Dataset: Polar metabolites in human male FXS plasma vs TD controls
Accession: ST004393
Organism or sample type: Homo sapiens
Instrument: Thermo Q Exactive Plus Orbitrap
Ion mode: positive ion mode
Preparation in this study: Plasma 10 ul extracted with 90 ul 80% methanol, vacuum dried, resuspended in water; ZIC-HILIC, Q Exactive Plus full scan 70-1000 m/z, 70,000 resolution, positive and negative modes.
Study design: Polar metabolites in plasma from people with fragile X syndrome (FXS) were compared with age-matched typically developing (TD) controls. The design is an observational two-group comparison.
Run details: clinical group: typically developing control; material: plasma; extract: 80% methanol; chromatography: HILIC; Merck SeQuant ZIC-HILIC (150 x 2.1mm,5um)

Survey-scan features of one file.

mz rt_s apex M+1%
117.102 291 2.8e5 -
107.049 291 2.6e5 -
136.087 291 2.5e5 -
128.082 291 2.4e5 -
174.058 291 2.0e5 -
168.113 291 1.7e5 -
121.078 291 1.5e5 -
342.336 291 1.3e5 -
335.232 291 1.3e5 -
191.081 291 1.3e5 -
346.089 291 1.2e5 -
383.217 291 1.2e5 -
171.103 291 1.1e5 -
492.477 291 1.1e5 -
189.113 291 9.4e4 -
105.074 291 8.9e4 -
93.070 291 8.4e4 -
106.053 291 8.0e4 -
149.060 293 4.8e5 -
350.120 293 3.2e5 -
168.065 293 2.0e5 -
235.080 293 1.7e5 -
163.042 293 1.6e5 -
164.074 293 1.2e5 -
783.571 293 1.1e5 -
236.072 293 1.1e5 -
190.050 293 9.7e4 -
111.044 293 9.4e4 -
257.149 293 8.9e4 -
365.206 293 8.1e4 -
123.058 293 6.2e4 -
210.050 294 4.2e5 -
158.096 294 2.5e5 -
105.070 294 1.6e5 -
230.117 294 1.5e5 -
244.063 294 1.3e5 -
180.113 294 1.1e5 -
180.088 294 1.1e5 -
178.097 294 9.7e4 -
82.066 294 8.9e4 -
182.092 294 7.9e4 -
806.567 294 7.4e4 -
156.065 294 6.1e4 -
231.134 296 1.8e5 -
344.206 296 1.6e5 -
132.065 296 1.4e5 -
90.055 296 1.2e5 -
279.159 296 1.1e5 -
278.247 296 9.8e4 -
121.065 296 9.7e4 -
177.095 296 6.6e4 -
126.066 297 3.4e5 -
89.071 297 8.5e4 -
317.140 297 8.5e4 -
285.005 297 7.0e4 -
277.147 298 1.4e5 -
149.082 298 1.2e5 -
262.084 298 1.1e5 -
127.058 298 1.0e5 -
249.144 298 8.2e4 -
220.133 298 8.0e4 -
161.128 300 4.3e5 -
88.112 300 4.2e5 -
139.098 300 1.4e5 -
252.048 300 1.2e5 -
148.116 300 9.7e4 -
225.123 300 8.7e4 -
216.066 300 7.7e4 -
255.243 300 6.8e4 -
316.136 301 5.3e5 -
190.097 301 1.2e5 -
186.221 301 1.0e5 -
172.133 301 9.3e4 -
147.055 301 9.1e4 -
524.370 301 6.8e4 -
214.099 301 6.5e4 -
263.081 301 5.9e4 -
133.097 303 2.0e5 -
165.054 303 7.8e4 -
104.104 303 7.5e4 -
212.084 303 7.2e4 -
250.093 304 4.0e5 -
156.113 304 1.9e5 -
182.104 304 1.5e5 -
796.523 304 1.2e5 -
138.043 304 1.0e5 -
227.102 304 7.2e4 -
222.017 304 7.0e4 -
178.053 306 5.7e5 -
173.128 306 3.5e5 -
342.336 306 1.3e5 -
150.112 306 9.6e4 -
230.102 306 5.7e4 -
284.330 306 5.2e4 -
286.092 307 2.7e5 -
212.139 307 1.1e5 -
303.071 307 1.0e5 -
128.954 307 9.2e4 -
134.071 307 8.0e4 -
238.155 307 7.0e4 -
135.092 307 6.7e4 -
200.128 308 5.7e5 -
88.040 308 2.1e5 -
232.040 308 1.9e5 -
175.002 308 1.8e5 -
130.097 308 9.4e4 -
348.070 308 7.1e4 -
203.102 308 6.7e4 -
207.112 308 6.6e4 -
182.117 308 5.5e4 -
97.076 310 5.4e5 -
214.143 310 2.6e5 -
140.082 310 1.9e5 -
127.039 310 9.2e4 -
150.055 310 5.9e4 -
217.118 311 2.9e5 -
120.102 311 2.6e5 -
200.176 311 2.2e5 -
151.086 311 1.9e5 -
122.071 311 1.7e5 -
255.243 311 6.7e4 -
154.097 313 1.4e5 -
286.128 313 1.3e5 -
119.118 313 9.7e4 -
103.087 313 6.2e4 -
144.095 314 5.4e5 -
200.035 314 2.0e5 -
124.076 314 1.5e5 -
381.079 314 1.2e5 -
140.013 314 1.1e5 -
184.068 314 8.3e4 -
118.091 316 1.3e5 -
151.097 316 1.2e5 -
181.039 316 1.1e5 -
365.105 316 1.1e5 -
112.076 316 9.8e4 -
222.123 316 6.9e4 -
280.186 316 6.5e4 -
247.201 317 3.1e5 -
114.111 317 2.4e5 -
144.083 317 1.4e5 -
216.084 317 8.5e4 -
291.106 317 7.7e4 -
108.081 317 7.3e4 -
117.139 317 6.2e4 -
309.178 318 2.5e5 -
94.065 318 2.5e5 -
325.152 318 2.2e5 -
287.196 318 2.1e5 -
180.102 318 1.7e5 -
136.075 318 1.6e5 -
133.099 318 1.5e5 -
163.086 318 1.5e5 -
196.133 318 1.5e5 -
192.113 318 1.4e5 -
165.062 318 1.2e5 -
200.058 318 7.5e4 -
134.117 318 6.2e4 -
193.108 318 5.0e4 -
262.164 320 4.7e5 13
192.065 320 4.1e5 -
221.092 320 2.7e5 -
140.070 320 2.5e5 -
226.118 320 2.1e5 -
321.217 320 1.8e5 -
168.149 320 1.2e5 -
316.189 320 1.0e5 -
175.086 320 9.8e4 -
130.123 321 4.2e5 -
132.106 321 1.9e5 -
202.155 321 1.5e5 -
370.233 321 1.2e5 -
132.109 321 8.9e4 -
107.967 321 7.9e4 -
319.054 321 7.1e4 -
259.190 321 6.2e4 -
102.066 321 6.2e4 -
175.108 323 4.0e5 -
107.061 323 2.0e5 -
142.050 323 1.5e5 -
198.123 323 1.3e5 -
144.089 323 1.1e5 -
216.170 323 9.0e4 -
184.144 323 8.7e4 -
122.060 323 7.6e4 -
810.598 323 7.2e4 -
132.113 323 6.9e4 -
187.071 324 9.4e4 -
240.123 324 9.3e4 -
156.149 324 7.9e4 -
142.122 324 4.6e4 -
98.097 326 4.9e5 -
85.029 326 4.2e5 -
161.092 326 2.6e5 -
176.066 326 2.2e5 -
188.092 326 1.3e5 -
186.076 326 1.2e5 -
144.047 326 1.1e5 -
203.081 326 9.4e4 -
125.084 326 7.7e4 -
704.577 326 5.7e4 -
129.139 327 2.3e5 -
142.097 327 1.8e5 -
284.196 327 1.3e5 -
109.064 327 1.2e5 -
164.118 327 1.2e5 -
144.138 327 1.1e5 -
182.081 327 1.1e5 -
220.133 327 9.9e4 -
152.057 327 8.4e4 -
124.039 327 6.7e4 -
130.106 327 6.1e4 -
204.111 328 4.7e5 -
204.108 328 2.8e5 -
146.165 328 2.0e5 -
149.128 328 1.2e5 -
157.170 328 7.5e4 -
264.123 328 5.3e4 -
458.201 330 1.3e5 -
268.186 330 1.1e5 -
112.095 330 8.5e4 -
198.087 331 4.1e5 -
129.066 331 1.8e5 -
195.106 331 1.5e5 -
141.121 331 1.4e5 -
365.206 331 9.2e4 -
463.157 331 9.2e4 -
150.112 331 8.3e4 -
261.088 333 5.4e5 -
160.097 333 5.0e5 -
145.049 333 4.6e5 -
277.061 333 2.7e5 -
184.181 333 1.5e5 -
199.083 333 1.4e5 -
184.108 333 1.2e5 -
133.076 333 1.2e5 -
176.118 333 1.0e5 -
184.064 334 4.6e5 -
205.120 334 3.8e5 -
82.066 334 3.2e5 -
181.072 334 2.4e5 -
132.149 334 1.6e5 -
269.100 334 1.2e5 -
784.584 336 2.8e5 -
372.318 336 1.6e5 -
428.275 336 1.5e5 -
123.092 337 1.8e5 -
141.138 338 2.0e5 -
210.079 338 2.0e5 -
170.129 338 1.7e5 -
223.165 340 5.8e5 -
258.150 340 5.8e5 -
321.201 340 5.3e5 -
157.045 340 3.9e5 -
303.191 340 2.8e5 -
80.050 340 2.7e5 -
167.154 340 2.6e5 -
153.102 340 2.3e5 -
175.071 341 4.1e5 -
79.042 341 2.1e5 -
295.201 343 6.4e5 -
85.029 343 5.4e5 -
102.055 343 4.8e5 -
274.124 343 4.7e5 -
176.139 343 3.3e5 -
127.073 343 2.9e5 -
334.093 343 2.8e5 -
247.092 343 2.5e5 -
263.131 344 1.2e5 -
164.092 345 4.4e5 -
170.060 345 2.9e5 -
117.465 345 2.3e5 -
118.713 345 2.1e5 -
118.069 347 6.0e5 -
227.079 347 5.5e5 -
138.049 347 5.4e5 -
312.111 347 3.0e5 -
118.105 347 2.6e5 -
200.184 347 1.7e5 -
249.061 348 4.9e5 -
288.191 348 4.2e5 -
158.040 348 3.9e5 -
160.076 348 1.4e5 -
192.101 348 1.1e5 -
262.128 350 6.1e5 -
132.081 350 4.9e5 -
159.113 351 5.1e5 -
189.087 351 1.7e5 -
416.373 351 1.7e5 -
269.128 351 1.7e5 -
188.080 351 1.5e5 -
178.097 351 1.5e5 -
237.196 351 1.3e5 -
249.144 351 9.0e4 -
248.149 353 5.3e5 -
174.124 353 2.7e5 -
84.045 353 1.9e5 -
126.066 353 1.8e5 -
185.092 353 1.8e5 -
137.046 353 1.8e5 -
269.100 353 1.2e5 -
295.107 353 1.1e5 -
138.048 355 5.0e5 -
249.102 355 1.9e5 -
277.116 355 1.4e5 -
339.373 357 2.0e5 -
138.042 357 1.9e5 -
99.056 357 1.5e5 -
138.070 357 1.4e5 -
367.149 357 1.1e5 -
134.118 357 1.1e5 -
216.084 357 6.9e4 -
100.051 358 3.0e5 -
138.003 358 1.5e5 -
134.071 358 7.1e4 -
94.065 360 3.1e5 -
251.117 360 2.4e5 -
183.092 360 2.3e5 -
200.128 360 1.1e5 -
293.090 360 1.0e5 -
405.199 360 9.7e4 -
169.076 361 4.9e5 -
160.037 361 2.4e5 -
133.076 361 2.0e5 -
318.191 361 1.8e5 -
267.112 361 1.7e5 -
121.040 361 1.4e5 -
93.057 361 9.0e4 -
161.096 361 7.9e4 -
316.175 361 7.5e4 -
208.144 363 2.8e5 -
302.121 363 2.7e5 -
201.087 363 1.9e5 -
165.113 363 1.9e5 -
521.512 363 1.8e5 -
136.043 363 1.6e5 -
136.021 363 1.4e5 -
246.108 363 1.2e5 -
275.160 363 1.1e5 -
185.071 363 1.1e5 -
105.045 363 1.1e5 -
187.116 363 1.1e5 -
199.086 363 1.0e5 -
160.901 363 8.2e4 -
177.066 363 6.2e4 -
178.086 364 5.5e5 12
130.061 364 4.1e5 -
263.123 364 2.9e5 -
167.081 364 2.2e5 -
218.113 364 1.2e5 -
279.159 364 1.2e5 -
170.096 364 9.4e4 -
106.099 364 9.0e4 -
296.045 364 8.1e4 -
178.009 364 8.1e4 -
253.147 364 7.5e4 -
103.087 364 6.5e4 -
200.237 364 6.0e4 -
200.091 364 5.6e4 -
70.066 365 4.2e5 -
96.045 365 3.6e5 -
182.081 365 2.4e5 -
159.076 365 2.3e5 -
137.107 365 7.0e4 -
136.076 365 7.0e4 -
173.071 365 6.2e4 -
520.508 367 3.4e5 -
190.107 367 2.6e5 -
161.128 367 2.4e5 -
123.092 367 2.1e5 -
181.097 367 2.1e5 -
140.082 367 2.0e5 -
142.086 367 1.7e5 -
170.117 367 1.0e5 -
163.098 367 9.6e4 -
148.087 367 9.2e4 -
215.081 367 8.8e4 -
222.097 367 7.7e4 -
135.092 367 7.6e4 -
158.165 367 7.4e4 -
160.181 367 6.5e4 -
111.055 368 4.1e5 -
141.066 368 1.9e5 -
173.128 368 1.8e5 -
187.144 368 1.4e5 -
119.118 368 1.3e5 -
172.133 368 1.2e5 -
179.081 368 9.6e4 -
244.049 368 9.0e4 -
127.058 368 8.7e4 -
213.159 368 8.5e4 -
228.071 368 8.4e4 -
204.087 370 1.6e5 -
245.161 370 1.0e5 -
146.980 371 3.7e5 -
204.134 371 3.2e5 -
193.118 371 1.2e5 -
295.128 371 1.1e5 -
71.061 371 8.8e4 -
118.134 371 8.7e4 -
